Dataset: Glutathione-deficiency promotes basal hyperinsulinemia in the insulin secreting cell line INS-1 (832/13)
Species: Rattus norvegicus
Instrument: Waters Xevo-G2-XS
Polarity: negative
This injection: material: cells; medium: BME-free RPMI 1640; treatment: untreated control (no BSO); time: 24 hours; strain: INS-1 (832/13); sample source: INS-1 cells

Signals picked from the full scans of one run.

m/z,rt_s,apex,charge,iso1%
744.853,262,3.8e5,1,11
142.973,262,2.7e5,-,-
534.881,262,2.6e5,1,8
730.838,262,1.9e5,1,12
842.831,262,1.7e5,1,15
828.816,262,1.1e5,1,15
451.135,262,1.0e5,-,-
156.990,262,2.0e6,1,3
254.967,262,1.1e6,1,4
441.975,263,1.2e5,1,9
539.949,263,1.0e5,1,11
246.020,264,4.0e5,1,7
148.043,265,5.5e5,1,4
335.049,266,5.4e5,1,9
317.093,266,1.6e5,1,11
232.004,266,9.7e4,1,7
134.046,268,1.2e5,1,5
367.106,274,5.3e5,1,12
366.107,274,1.1e5,-,-
271.003,276,9.3e4,1,6
451.139,276,1.1e5,1,17
124.008,277,2.8e6,-,-
126.003,277,1.5e5,1,2
79.956,277,1.3e5,-,-
125.008,277,9.5e4,-,-
286.976,277,1.1e6,1,6
383.063,277,1.8e5,-,-
156.989,279,1.1e5,1,4
279.040,279,4.9e5,1,7
271.107,279,1.7e6,1,9
214.049,279,1.9e5,1,7
116.071,280,1.7e6,1,5
335.102,280,4.2e5,1,12
343.038,281,4.1e5,1,9
437.051,281,2.6e5,1,14
218.022,281,1.7e5,1,8
278.042,281,1.4e5,-,-
399.096,281,1.5e6,1,15
180.066,281,2.6e6,1,11
163.039,281,1.0e5,-,-
360.129,282,5.1e5,1,12
179.054,282,1.2e5,-,-
383.063,285,1.5e5,1,14
215.033,285,1.1e5,1,6
367.106,286,2.2e6,1,11
259.119,286,7.5e5,1,11
366.109,286,5.0e5,-,-
282.134,286,3.5e5,1,11
326.125,286,1.1e6,1,12
206.081,286,2.8e5,1,10
308.097,287,1.2e5,1,11
307.084,287,1.1e5,-,-
128.038,289,3.2e6,-,-
128.148,289,4.4e5,-,-
129.037,289,3.3e5,1,8
295.034,289,2.6e5,1,9
128.296,289,1.1e5,-,-
279.060,289,1.5e6,-,-
388.116,291,3.6e5,1,11
530.239,292,2.2e5,1,16
513.147,293,3.9e5,1,13
237.254,293,5.7e6,-,-
237.075,294,2.5e6,-,-
475.188,294,9.6e5,1,16
240.228,294,2.5e5,-,-
241.089,294,2.4e5,-,-
239.378,294,1.1e5,-,-
238.100,294,4.8e6,-,-
239.093,294,3.8e6,-,-
237.447,294,1.6e6,-,-
238.249,294,1.4e6,-,-
240.092,294,9.2e5,-,-
239.236,294,6.2e5,-,-
499.171,295,2.7e6,1,17
757.254,295,2.3e6,1,25
497.396,295,1.8e6,1,16
1017.337,295,1.6e6,1,31
497.685,295,4.3e5,-,-
498.503,295,3.4e5,-,-
498.791,295,3.2e5,-,-
498.686,295,2.5e5,1,20
757.530,295,1.2e5,-,-
498.177,296,3.5e6,-,-
839.254,296,7.1e5,-,-
1099.341,296,2.0e5,1,37
841.253,296,1.1e5,-,-
497.177,296,5.9e6,-,-
305.078,296,1.8e6,1,8
579.176,296,1.3e6,1,14
661.178,296,1.1e6,1,17
743.183,296,7.3e5,1,19
921.261,296,3.5e5,1,27
1003.266,296,1.6e5,1,30
319.096,296,6.1e6,1,15
483.100,296,2.0e6,1,11
401.096,296,1.4e6,1,9
319.421,296,1.6e5,-,-
483.321,296,8.9e4,-,-
565.102,296,1.7e6,1,12
647.105,297,1.0e6,1,14
729.111,297,7.0e5,1,17
811.115,297,5.7e5,1,18
893.117,297,3.8e5,1,22
975.120,297,1.8e5,1,25
1057.128,297,1.1e5,1,24
522.999,298,2.0e5,1,10
358.994,298,1.1e5,1,9
373.011,298,1.3e6,-,-
291.007,298,8.9e5,1,5
209.004,298,1.9e5,-,-
440.996,298,1.3e5,-,-
456.015,300,1.1e5,-,-
374.012,300,8.8e4,1,21
223.020,302,1.7e6,-,-
455.014,302,1.4e6,-,-
1053.000,302,1.5e5,1,21
1135.003,302,1.2e5,1,25
537.017,302,2.1e6,1,9
687.006,303,3.4e5,1,12
851.014,303,1.5e5,1,17
619.018,304,2.9e6,1,9
605.003,304,3.1e5,1,11
702.027,304,3.0e5,-,-
769.010,304,2.0e5,1,14
933.018,304,1.5e5,1,18
701.290,304,1.1e5,1,2
1015.021,304,1.0e5,-,-
619.273,304,9.9e4,-,-
305.024,306,6.4e6,1,6
388.029,307,6.6e5,-,-
387.226,307,4.9e5,-,-
305.340,307,1.3e5,-,-
701.024,308,2.7e6,-,-
783.028,308,1.5e6,1,13
865.032,308,9.8e5,1,15
947.035,308,8.4e5,1,18
1030.041,308,1.2e5,1,31
1112.044,308,9.9e4,-,-
1029.039,310,5.9e5,-,-
1111.042,310,4.3e5,-,-
1193.044,311,3.3e5,-,-
715.042,311,1.1e7,1,15
551.034,311,1.0e7,1,11
961.052,311,3.4e6,-,-
551.270,311,5.6e5,1,3
469.248,311,4.7e5,1,2
469.425,311,1.8e5,1,17
879.048,311,5.1e6,1,14
633.499,311,2.3e5,1,10
963.055,311,1.7e5,-,-
551.573,311,1.4e5,1,49
961.363,311,1.4e5,-,-
469.528,311,1.1e5,-,-
633.035,312,1.2e7,1,13
797.042,312,6.4e6,1,15
470.032,312,7.9e5,1,17
715.309,312,6.2e5,1,1
633.289,312,6.1e5,1,0
305.200,312,3.0e5,-,-
797.326,312,2.9e5,-,-
715.531,312,2.0e5,-,-
387.384,312,1.9e5,-,-
389.030,312,1.1e5,1,11
1043.053,312,2.8e6,1,18
1125.057,312,1.6e6,1,22
551.462,312,2.1e5,1,16
879.345,312,2.0e5,-,-
633.612,312,1.6e5,1,23
962.055,313,6.0e5,-,-
715.656,313,1.4e5,-,-
469.031,313,9.3e6,-,-
387.028,313,9.1e6,-,-
1067.015,314,4.4e5,1,21
1149.019,314,3.4e5,1,23
985.010,314,5.0e5,1,18
903.006,314,4.9e5,1,16
821.003,315,4.4e5,1,16
738.998,315,3.9e5,1,12
970.994,315,1.5e5,-,-
141.016,315,2.8e6,1,3
656.996,315,2.7e5,1,11
888.990,315,1.7e5,1,17
806.987,315,1.4e5,1,15
574.990,315,1.5e5,1,11
724.983,316,1.3e5,1,13
127.001,316,2.1e5,-,-
241.013,317,1.2e5,1,6
237.090,325,4.5e5,1,8
200.053,329,1.3e5,1,6
259.090,330,9.2e5,1,7
118.049,330,4.5e5,1,3
241.013,330,1.1e5,-,-
245.044,332,1.7e6,1,5
286.061,334,1.8e6,1,7
196.028,334,1.6e5,1,5
124.005,334,1.1e5,1,3
172.033,335,1.5e5,2,11
367.060,336,1.4e5,1,13
195.051,338,2.1e6,1,5
216.100,340,2.0e5,1,7
286.064,345,3.9e6,-,-
166.017,345,2.0e6,1,4
287.063,345,6.5e5,-,-
595.110,345,6.2e5,1,15
288.059,345,3.1e5,1,5
286.376,345,1.1e5,-,-
368.062,345,9.5e4,1,9
573.126,345,9.4e4,1,15
193.063,347,1.1e5,1,6
313.113,350,2.9e6,1,11
145.063,350,3.4e6,1,9
127.051,350,1.5e6,-,-
237.090,350,3.0e5,1,8
265.083,351,4.1e5,1,10
128.035,351,3.2e5,1,4
109.040,351,1.3e5,1,5
272.086,353,9.0e4,1,8
299.096,355,1.1e5,1,9
322.111,356,9.4e4,1,11
154.060,357,1.1e5,1,6
280.105,359,3.4e5,-,-
308.097,359,1.1e5,1,11
122.070,359,2.2e5,1,5
190.071,359,1.3e5,1,6
423.162,360,1.9e5,1,13
313.113,361,1.3e5,1,9
272.086,361,1.0e5,1,8
402.162,361,1.0e5,1,13
242.082,361,3.2e6,1,10
316.116,361,2.4e6,1,8
302.101,361,3.6e5,1,8
171.006,361,1.3e5,1,3
361.136,361,1.0e5,1,11
428.108,362,2.0e5,1,9
256.096,362,1.8e5,-,-
280.105,363,2.1e6,1,8
160.062,363,7.3e5,1,5
343.113,364,1.4e5,-,-
179.055,369,3.4e5,1,5
237.090,369,1.3e5,1,8
378.149,370,1.4e5,1,14
451.087,371,5.0e5,1,8
925.165,371,9.5e4,1,19
688.123,371,9.1e4,1,13
214.049,372,2.8e6,1,7
590.240,378,1.8e5,-,-
568.205,378,1.4e5,1,5
416.144,378,1.5e5,1,3
591.247,378,1.3e5,1,12
389.125,378,1.1e5,-,-
413.171,378,3.5e5,-,-
412.166,378,1.7e5,-,-
145.061,378,1.6e5,-,-
353.150,378,1.6e5,1,2
352.146,378,9.4e4,-,-
217.082,379,1.4e5,1,7
266.087,380,4.9e5,1,8
318.075,382,1.1e5,1,10
288.091,382,3.4e5,-,-
146.271,382,1.0e5,-,-
128.034,383,2.0e6,1,4
102.055,383,9.4e5,1,3
147.048,383,3.6e5,-,-
146.168,383,3.3e5,-,-
315.080,383,2.9e5,1,13
445.157,383,7.1e5,1,15
308.101,384,2.2e6,1,10
188.058,384,5.8e5,1,6
264.110,384,2.3e5,1,8
170.046,384,2.0e5,1,6
563.257,384,1.3e5,1,21
290.089,384,9.3e4,1,12
307.116,384,2.9e6,-,-
187.073,384,1.3e6,-,-
180.088,384,1.4e5,1,6
399.108,384,1.7e5,1,12
545.215,384,9.3e4,1,21
231.063,385,5.4e5,1,7
257.077,387,1.2e5,1,9
294.082,388,2.2e5,1,9
132.030,388,2.2e6,1,5
88.039,388,2.4e5,1,3
287.049,388,1.8e5,1,7
531.240,388,1.2e5,1,18
562.092,390,6.2e5,1,19
243.061,390,1.5e5,1,9
387.048,391,1.8e5,1,14
308.992,392,1.2e5,1,11
115.002,393,2.4e5,1,4
133.014,393,8.4e5,1,3
376.102,394,2.1e6,1,9
256.060,394,1.7e5,1,7
352.996,397,1.4e5,1,9
308.100,401,1.2e6,1,9
290.089,401,1.3e5,1,11
146.045,401,9.6e4,1,5
132.029,409,1.2e5,-,-
294.082,413,2.8e5,1,9
346.056,413,4.4e5,1,8
412.032,413,1.1e5,1,10
463.174,416,1.4e5,1,16
440.134,418,1.4e6,1,19
219.563,418,9.1e4,2,20
538.100,419,1.1e5,1,9
291.084,419,9.4e4,-,-
174.937,419,2.8e5,-,-
96.961,420,2.0e6,-,-
540.054,420,1.3e6,1,14
558.065,420,4.5e5,1,12
194.929,420,4.3e5,-,-
638.021,420,1.6e5,1,13
98.956,420,1.5e5,1,0
661.091,421,2.8e5,1,21
563.125,421,4.8e5,1,16
282.030,422,2.1e5,1,7
302.534,422,3.8e5,1,4
628.058,423,2.3e5,1,12
607.655,423,1.4e5,-,-
607.538,423,1.4e5,-,-
607.814,423,1.2e5,-,-
402.996,423,1.2e6,1,7
606.323,423,1.0e6,-,-
300.039,423,9.1e5,1,7
684.053,423,4.8e5,1,15
606.642,423,2.8e5,-,-
503.118,423,1.1e5,1,15
606.080,424,5.1e6,1,58
238.891,425,1.5e6,-,-
480.962,425,1.0e5,1,12
420.995,426,1.9e6,1,7
323.028,426,1.9e6,1,8
647.066,426,9.3e5,1,14
401.005,427,9.4e4,1,14
382.995,427,9.3e4,1,13
291.084,427,1.9e5,1,9
428.027,427,2.1e5,1,10
585.074,428,3.2e5,1,11
238.891,429,2.1e6,-,-
254.914,429,1.0e5,-,-
334.880,429,4.2e5,-,-
236.901,429,4.0e5,-,-
414.846,429,2.6e6,1,3
78.959,429,1.3e6,-,-
316.870,429,4.7e5,-,-
298.859,429,3.7e5,-,-
280.849,429,2.6e5,-,-
278.951,429,2.5e5,-,-
634.746,429,1.5e5,1,8
415.051,429,1.5e5,-,-
176.936,430,2.2e6,1,0
96.966,430,5.9e5,-,-
158.924,430,4.6e5,-,-
194.946,430,3.3e5,1,0
600.313,430,4.1e5,1,21
401.014,431,2.0e5,1,10
260.939,431,1.6e5,1,6
256.903,431,1.3e5,-,-
322.045,431,1.2e5,-,-
613.143,432,7.2e5,1,15
388.064,432,1.0e5,1,9
291.084,432,1.3e5,1,9
308.097,434,2.1e5,1,9
239.049,434,8.9e4,-,-
467.091,435,1.2e5,1,15
566.123,435,8.6e5,1,15
565.047,436,8.6e5,-,-
402.995,436,5.7e5,1,7
140.011,438,1.6e5,1,5
548.111,438,2.0e5,1,18
604.060,439,3.1e5,1,14
303.082,439,2.4e5,1,10
351.106,440,2.0e5,1,11
351.102,441,1.8e5,1,12
399.923,442,1.4e5,1,4
259.020,443,1.8e5,-,-
322.045,443,1.1e5,-,-
408.010,444,1.2e5,1,9
606.074,445,1.8e5,1,15
426.025,445,4.2e6,1,20
426.229,445,4.7e5,1,13
588.075,445,3.1e5,1,14
572.078,445,1.4e5,1,13
426.335,445,1.3e5,-,-
426.496,445,1.1e5,-,-
354.062,445,1.6e5,1,9
307.149,447,8.8e4,-,-
168.042,447,9.7e5,1,3
242.079,447,3.3e5,1,7
294.082,447,3.0e5,1,9
280.036,447,9.2e4,1,7
449.153,448,1.1e5,1,13
762.366,453,2.3e5,1,29
261.071,453,4.3e5,1,8
173.007,454,8.9e4,1,6
191.020,455,1.9e6,1,6
111.008,457,2.9e5,-,-
402.996,458,2.0e6,1,7
403.198,458,1.1e5,1,8
196.975,458,8.9e4,1,5
890.436,460,1.7e5,3,148
